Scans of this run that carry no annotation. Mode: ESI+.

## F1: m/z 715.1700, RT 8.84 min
69.072 10
133.067 13
147.086 16
163.078 4
229.129 4
282.271 20
293.267 40
416.312 24
433.901 100
442.915 12
574.532 63
575.019 7
575.037 21

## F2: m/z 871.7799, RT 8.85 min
282.279 5
308.236 4
308.738 19
309.237 79
309.731 9
313.274 6
352.250 4
449.366 11
449.386 7
449.395 14
449.874 100
450.379 60
450.874 14
572.417 3
572.434 9
590.020 10
590.405 16
590.440 67
590.509 90
590.523 16
591.007 30
617.466 8

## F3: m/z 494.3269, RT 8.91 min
94.029 44
95.085 7
107.084 4
111.079 7
121.100 6
139.074 5
146.059 5
147.115 7
149.131 7
157.084 14
159.116 6
227.179 5
254.151 24
266.151 8
320.197 5
322.214 6
420.286 5
432.321 77
450.330 5
458.302 5
476.314 21
494.321 100

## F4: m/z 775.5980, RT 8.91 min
254.154 5
432.324 14
450.337 3
458.306 3
476.316 12
494.326 100

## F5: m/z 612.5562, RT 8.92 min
81.070 4
86.064 3
93.067 2
95.088 3
97.104 3
107.050 2
109.100 3
128.109 3
133.067 9
147.077 3
149.132 5
191.176 3
247.245 9
265.253 12
282.279 100
282.306 2
313.274 17
314.291 3
330.279 5
331.280 10

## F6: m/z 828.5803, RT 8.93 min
248.205 3
249.182 3
259.241 5
266.212 3
276.270 15
277.253 3
284.222 5
494.332 5
512.441 3
524.443 12
542.461 14
550.447 4
560.467 15
578.480 35
666.509 3
666.534 3
712.494 8
722.507 6
726.517 7
740.525 100
793.529 4
828.587 19

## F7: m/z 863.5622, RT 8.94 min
207.138 9
225.143 5
269.253 5
301.253 17
336.190 6
441.889 26
442.391 6
457.323 6
465.328 4
494.330 4
582.525 20
681.474 8
699.482 12
723.174 4
774.474 4
774.517 4
792.488 6
792.521 4
810.507 18
810.543 4
828.523 100
828.591 7

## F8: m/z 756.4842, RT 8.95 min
83.087 6
107.052 5
123.123 6
133.069 12
145.067 10
163.075 25
247.247 12
265.251 12
267.102 6
282.279 100
457.212 15
457.348 5
457.372 8
475.214 5
475.236 7
475.366 13
685.527 5
703.526 7
703.584 5
721.488 5
738.505 19
738.528 5

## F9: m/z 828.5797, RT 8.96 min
203.140 4
259.248 4
276.263 6
284.220 5
362.271 5
384.334 4
506.431 4
524.437 4
524.460 7
532.436 4
542.448 17
542.467 9
550.457 8
560.467 9
578.477 47
712.458 6
712.493 12
722.516 6
740.524 100
775.519 9
810.523 4
828.568 11

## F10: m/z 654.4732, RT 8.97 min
107.050 11
121.066 6
133.065 34
147.081 22
159.084 5
163.077 24
173.079 10
181.087 19
189.087 6
207.100 9
219.106 8
223.137 9
247.239 13
265.249 13
282.280 100
313.145 7
331.154 18
373.184 15
373.201 11
618.601 8
619.461 9
636.633 7

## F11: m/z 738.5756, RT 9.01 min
114.095 25
151.063 38
197.139 11
199.146 22
282.278 52
282.290 26
339.294 29
353.137 44
421.347 24
421.360 48
457.357 50
457.384 100
527.408 18
549.486 73
629.420 39
685.439 82
685.534 61
703.483 62
703.513 21

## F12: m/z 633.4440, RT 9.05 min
81.070 2
93.073 1
95.085 5
163.147 3
169.104 6
293.214 2
633.445 100

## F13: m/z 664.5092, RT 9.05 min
69.071 5
95.089 6
97.103 6
109.100 20
121.099 11
123.121 7
133.100 7
143.090 16
175.146 9
277.214 5
291.273 19
308.290 63
317.171 6
351.245 40
352.317 18
395.185 39
405.398 13
611.449 76
611.476 100
629.455 24
646.464 50
647.410 8

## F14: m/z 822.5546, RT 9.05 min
99.082 4
111.116 2
125.134 3
137.132 2
225.112 11
243.123 9
319.332 5
337.344 62
347.334 7
365.342 33
383.358 2
491.382 2
509.382 14
607.410 3
607.453 24
625.464 100
643.477 8
787.501 5
787.547 6
787.585 3
805.511 4
822.557 21

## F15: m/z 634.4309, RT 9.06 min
111.081 6
155.105 6
163.115 5
223.130 21
275.201 16
289.181 7
291.235 6
291.265 8
293.212 100
307.186 7
311.227 5
353.263 24
353.348 4
581.418 10
581.457 6
598.454 4
599.445 10
616.462 15
616.497 4
617.438 11
617.500 4
634.438 59

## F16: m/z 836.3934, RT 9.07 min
153.093 2
185.118 2
193.122 4
204.964 2
211.134 2
287.202 3
293.018 6
305.211 3
335.222 4
337.241 2
447.112 7
497.327 4
547.364 2
557.204 4
558.205 4
559.203 56
565.367 2
585.214 2
751.320 3
769.330 38
787.341 67
836.393 100

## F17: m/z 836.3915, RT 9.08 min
153.091 3
167.107 2
193.122 4
247.169 2
287.202 3
293.017 6
319.224 2
335.222 5
447.113 9
497.329 5
515.336 3
529.352 2
547.361 2
557.208 3
558.209 5
559.204 58
565.376 3
585.224 2
751.323 2
769.329 40
787.338 72
836.391 100

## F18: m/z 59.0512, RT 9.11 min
41.040 3
42.015 6
43.021 100
44.028 2
53.004 5
59.049 4

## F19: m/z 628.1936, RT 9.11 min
73.048 8
147.065 2
207.033 11
223.063 28
250.965 2
265.027 3
266.999 34
281.053 26
285.010 2
297.079 5
341.018 21
355.069 100
371.101 66
389.111 4
407.376 4
429.083 12
445.118 13
610.530 3

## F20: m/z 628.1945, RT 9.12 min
73.048 10
147.064 4
149.045 3
207.032 15
223.065 30
265.025 2
267.001 36
281.052 30
297.079 7
324.989 2
339.038 2
341.020 29
355.072 100
371.102 66
429.088 16
445.118 17
575.417 2
593.153 2
593.477 2
628.197 3

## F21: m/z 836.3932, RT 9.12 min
153.090 5
167.110 3
193.123 5
204.961 3
265.186 3
293.016 4
337.344 2
447.109 6
497.324 3
515.339 2
557.203 3
558.207 4
559.204 54
565.379 3
625.456 3
751.315 4
765.601 3
769.328 33
769.380 3
787.342 71
801.513 2
836.396 100

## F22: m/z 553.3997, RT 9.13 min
94.030 11
107.048 3
107.084 4
111.082 2
121.103 4
155.105 3
159.085 2
159.114 3
163.079 3
164.077 4
254.153 5
278.124 3
432.325 3
441.297 4
458.295 2
464.356 2
472.336 2
490.308 8
490.337 21
508.344 100
530.333 6
553.398 12

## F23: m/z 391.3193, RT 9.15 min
91.055 16
105.069 26
106.074 15
107.049 44
108.052 22
111.040 12
121.068 16
133.065 82
134.067 41
135.076 11
145.063 22
147.080 23
148.084 40
149.023 100
159.083 12
163.075 39
164.078 17
167.031 22
181.087 27
182.088 12
374.191 27
391.320 60

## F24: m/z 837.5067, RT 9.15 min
243.209 5
254.152 7
384.361 8
448.130 2
490.312 2
490.329 7
508.334 81
508.357 5
508.380 7
560.186 5
560.203 25
626.458 8
626.487 11
723.577 100
723.621 65
770.318 18
770.347 6
788.347 29
788.365 9
802.630 9
819.526 14
837.502 11

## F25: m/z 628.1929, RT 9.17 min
73.049 7
149.045 5
177.163 3
207.033 14
221.085 5
223.063 21
266.998 30
279.234 5
281.054 26
297.074 4
324.987 5
341.017 16
355.071 100
359.040 3
371.101 61
429.068 3
429.090 15
445.114 5
575.466 6
592.534 8
593.443 3
610.468 2

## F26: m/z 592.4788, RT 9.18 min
81.071 3
95.088 5
97.065 2
109.105 2
135.119 2
149.133 3
163.157 3
291.271 3
296.300 7
363.364 2
373.345 3
391.353 8
409.369 11
465.397 44
483.388 4
483.403 13
539.431 33
557.436 100
574.420 2
574.467 2
575.467 2
592.473 7

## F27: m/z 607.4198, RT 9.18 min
117.034 3
145.029 16
177.054 100
250.254 3
332.224 5
445.385 4
508.334 7
547.362 2
572.440 8
589.397 37
589.417 17
589.485 2
607.420 23

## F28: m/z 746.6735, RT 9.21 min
355.297 5
367.299 2
384.327 35
401.353 36
665.596 100
666.623 3
683.605 16
701.614 43
723.598 44
746.684 7

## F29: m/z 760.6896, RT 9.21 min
355.300 4
384.326 39
401.354 36
665.595 100
666.604 3
683.607 23
701.617 53
760.683 14

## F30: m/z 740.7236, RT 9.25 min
100.114 5
364.355 16
381.384 54
645.626 100
663.633 26
681.643 63
682.659 2

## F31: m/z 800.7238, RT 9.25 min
100.113 4
364.363 3
381.379 5
384.324 24
401.353 26
645.633 6
665.589 100
666.600 3
683.615 18
701.617 45
701.657 4
702.616 3
740.581 7
782.577 4
800.727 20

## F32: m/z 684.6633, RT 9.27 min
100.114 3
355.297 3
364.359 5
365.363 3
366.369 4
367.364 4
381.385 6
382.386 7
383.389 12
384.325 11
384.388 6
385.334 9
401.337 3
402.353 13
646.629 12
646.656 3
647.632 6
648.635 100
666.596 29
666.634 25
666.684 2
684.662 56

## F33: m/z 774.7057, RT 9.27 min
74.099 28
355.287 9
381.380 27
384.333 14
401.354 25
401.374 5
425.336 5
645.633 28
665.552 4
665.593 74
683.616 26
701.574 8
701.622 54
721.571 5
726.588 23
738.588 6
739.485 9
739.568 12
756.469 6
756.549 5
756.585 14
774.711 100

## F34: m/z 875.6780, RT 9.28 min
195.037 19
203.181 2
364.363 5
381.389 12
411.367 20
412.367 16
429.371 8
468.213 2
591.420 9
592.400 4
592.430 6
627.618 4
645.628 80
646.640 6
663.630 32
663.658 10
681.648 100
821.659 3
857.603 6
857.672 3
858.549 3
875.678 18

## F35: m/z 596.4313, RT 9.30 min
275.278 3
284.296 100
285.300 23
286.301 21
287.302 5
310.313 10
311.315 9
312.318 9
313.318 3

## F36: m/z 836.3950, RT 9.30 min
181.124 5
185.117 4
268.300 7
275.269 5
293.289 8
310.312 11
337.238 5
447.115 6
515.327 5
541.185 6
541.212 6
547.366 5
553.413 4
559.203 81
584.223 5
701.636 6
707.313 6
751.319 10
769.328 100
787.340 78
801.611 5
836.394 59

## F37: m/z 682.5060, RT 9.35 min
100.112 5
310.310 4
364.358 7
365.360 6
373.188 2
381.385 15
382.386 28
646.631 100
664.643 27

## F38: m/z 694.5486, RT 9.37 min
72.084 3
86.098 7
163.154 3
227.174 3
231.167 14
231.178 4
284.293 3
310.313 7
344.256 4
411.376 3
419.360 6
419.382 4
447.357 22
465.340 3
465.369 11
564.412 3
564.449 12
578.453 26
649.507 7
676.482 2
677.474 5
677.513 100

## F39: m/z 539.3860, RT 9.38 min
94.029 15
95.083 4
109.103 4
121.105 4
157.091 7
163.149 4
173.134 4
189.129 3
213.159 3
241.213 4
256.262 10
268.171 7
280.173 3
284.295 18
296.203 6
350.250 4
427.319 3
448.316 5
460.361 24
504.343 12
504.358 9
522.358 100

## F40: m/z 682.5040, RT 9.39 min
100.113 4
310.311 4
364.355 7
365.360 7
381.382 13
382.386 28
646.631 100
664.645 27

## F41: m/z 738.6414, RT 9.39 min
69.074 9
95.082 6
251.187 5
253.200 6
265.197 4
269.186 11
271.208 4
303.291 11
310.303 17
311.211 10
311.234 6
311.312 5
377.321 100
378.325 5
395.333 60
411.375 6
429.327 9
429.363 24
429.388 6
581.420 5
685.529 7
738.633 17

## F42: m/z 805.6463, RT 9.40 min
94.027 3
123.117 2
157.085 2
381.379 6
409.322 14
414.255 4
460.342 6
460.362 3
496.327 7
496.384 13
504.348 13
504.371 4
522.355 100
522.382 32
524.362 13
751.624 11
770.573 22

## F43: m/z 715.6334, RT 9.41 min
81.071 4
95.088 3
109.099 2
131.086 4
135.117 2
310.313 8
384.331 17
398.342 24
401.359 21
406.333 3
415.369 21
679.534 2
679.610 100
697.583 3
697.618 18
715.623 13

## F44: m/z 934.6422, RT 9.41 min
415.175 18
471.234 19
527.306 28
563.210 4
563.232 4
581.237 14
583.363 6
619.275 4
619.298 7
637.296 15
639.415 7
639.447 4
675.349 16
693.363 28
731.409 18
749.380 14
749.392 9
749.422 46
805.487 15
843.506 4
861.542 4
934.638 100

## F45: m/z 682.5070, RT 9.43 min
86.097 2
100.113 5
245.185 6
275.274 3
293.283 3
310.312 10
364.358 5
365.363 6
381.385 13
382.387 24
393.347 2
421.343 4
552.438 4
645.623 3
646.630 100
664.644 31
665.519 12

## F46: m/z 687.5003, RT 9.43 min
340.299 3
365.371 2
370.310 3
381.383 11
382.389 16
385.333 2
386.335 3
387.341 2
393.355 2
403.357 2
403.366 2
461.329 5
494.391 4
534.414 3
574.414 12
616.493 5
634.550 2
646.621 16
651.534 3
657.478 3
669.614 10
687.496 100

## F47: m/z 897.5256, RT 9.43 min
207.141 4
225.149 5
352.138 2
365.230 3
370.139 7
465.323 3
475.341 3
493.350 4
619.458 2
681.474 8
687.502 2
699.479 4
790.456 2
800.481 3
826.441 5
826.469 3
844.463 10
862.485 100
879.677 2
897.516 56

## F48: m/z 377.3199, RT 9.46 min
41.041 8
69.071 67
81.072 23
83.085 19
95.085 9
107.087 7
123.118 7
125.131 10
145.096 14
155.085 10
157.101 35
171.117 12
183.117 16
209.126 11
211.147 21
225.161 13
237.165 23
251.178 41
252.186 29
253.195 35
293.225 24
377.316 100

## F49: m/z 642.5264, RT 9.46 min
81.070 4
85.068 3
95.086 3
207.211 4
277.187 20
284.272 4
310.309 7
311.267 5
311.317 3
313.278 9
313.288 3
332.295 100
333.242 5
333.296 92
355.279 10
589.422 3
589.449 9
589.474 10
607.423 10
607.458 6
607.488 10
607.522 3

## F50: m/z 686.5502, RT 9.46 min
229.139 5
311.315 8
339.289 11
368.300 5
384.324 12
384.340 8
385.337 17
386.338 16
387.344 23
401.353 9
402.351 17
403.367 9
404.370 17
493.395 22
533.420 21
615.507 15
633.519 14
651.495 7
668.532 7
668.573 11
668.612 100
669.632 7

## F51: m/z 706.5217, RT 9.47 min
243.209 7
289.214 15
289.226 7
291.230 16
307.224 25
363.267 21
365.270 20
381.267 5
384.346 7
393.365 7
396.180 7
397.264 5
397.298 10
401.355 7
653.467 15
653.502 7
660.458 9
670.619 7
671.494 100
688.579 22
689.479 37
689.511 7

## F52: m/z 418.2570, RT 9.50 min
45.037 3
46.069 43
55.056 6
71.089 17
97.099 6
101.060 22
109.097 12
111.045 35
129.054 74
155.104 15
183.104 26
201.115 100
383.335 8
401.219 28
401.343 47

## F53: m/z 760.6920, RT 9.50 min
355.304 7
367.305 5
384.327 48
384.364 3
401.351 36
412.356 6
665.600 100
666.611 5
683.604 17
693.611 5
693.662 5
701.616 52
742.625 4
760.686 16

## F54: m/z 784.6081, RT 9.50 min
83.087 11
95.085 26
109.109 13
119.090 14
163.075 16
219.177 69
269.103 20
310.296 16
310.316 47
384.328 82
401.363 38
407.362 57
419.340 26
475.343 20
665.595 24
683.679 16
713.566 100
717.501 25
731.572 50
749.578 34
749.605 17
784.599 52

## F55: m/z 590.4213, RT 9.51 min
79.059 4
80.052 6
95.088 4
101.061 4
102.127 10
111.044 8
129.055 6
133.084 10
155.070 21
173.082 10
181.086 6
183.106 10
201.112 4
291.229 16
334.239 4
373.181 16
537.352 10
537.447 17
572.439 18
573.294 100
573.382 5
573.447 5

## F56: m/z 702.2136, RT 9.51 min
267.003 4
281.053 3
341.019 6
355.072 12
355.301 2
356.307 3
371.101 8
384.327 22
385.331 31
401.354 15
402.358 24
429.086 8
445.118 5
665.602 7
666.601 100
667.611 4
683.616 2
684.614 20

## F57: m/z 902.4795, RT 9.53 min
159.086 3
189.101 4
219.178 14
315.125 4
460.329 23
460.355 5
515.272 9
540.230 6
540.259 60
540.300 5
572.266 3
607.385 6
687.326 21
719.328 4
801.579 4
831.583 4
831.609 3
867.625 7
870.450 16
870.479 6
884.478 10
902.480 100

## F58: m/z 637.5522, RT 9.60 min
95.083 13
139.109 5
169.136 12
181.121 18
343.252 17
355.372 8
364.356 9
381.392 35
443.344 38
601.513 44
601.541 22
602.465 11
602.495 33
619.474 33
619.608 100
619.627 44
620.499 22

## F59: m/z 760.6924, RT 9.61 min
105.071 4
117.072 4
131.086 3
145.102 4
201.160 2
257.188 3
257.206 3
269.194 2
349.293 3
355.300 14
367.301 7
372.333 2
384.234 3
384.327 77
401.352 37
665.601 100
683.594 14
683.618 7
701.618 53
725.459 6
725.535 3
725.588 3

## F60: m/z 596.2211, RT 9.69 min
109.103 7
135.120 7
147.067 5
167.138 6
221.083 5
251.199 21
266.998 15
281.054 61
311.260 37
325.240 24
326.971 15
355.077 13
371.098 10
415.044 14
503.092 6
503.123 8
519.139 14
560.460 8
560.503 6
561.452 100
561.525 5
578.525 9

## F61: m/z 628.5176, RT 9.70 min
60.082 52
83.088 55
105.070 31
133.109 35
151.109 37
169.120 39
217.197 44
289.216 64
313.270 66
371.101 87
386.276 59
423.345 46
423.366 77
493.387 100
575.441 36
575.476 54
592.513 73
593.465 55
593.492 55
593.533 55
610.513 37
610.547 74

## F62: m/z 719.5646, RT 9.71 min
355.298 2
356.303 2
384.325 5
385.330 25
401.352 8
402.355 20
666.598 100
684.605 22
702.620 50

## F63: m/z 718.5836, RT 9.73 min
355.300 5
384.327 39
401.352 34
665.596 100
683.607 24
701.618 49

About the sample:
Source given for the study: unidentified soil organisms
MS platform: TripleTOF 5600
Material: soil
Method: positive mode, TripleTOF 5600
Study: Nitrogen deposition soil samples
Keywords: untargeted soil metabolomics
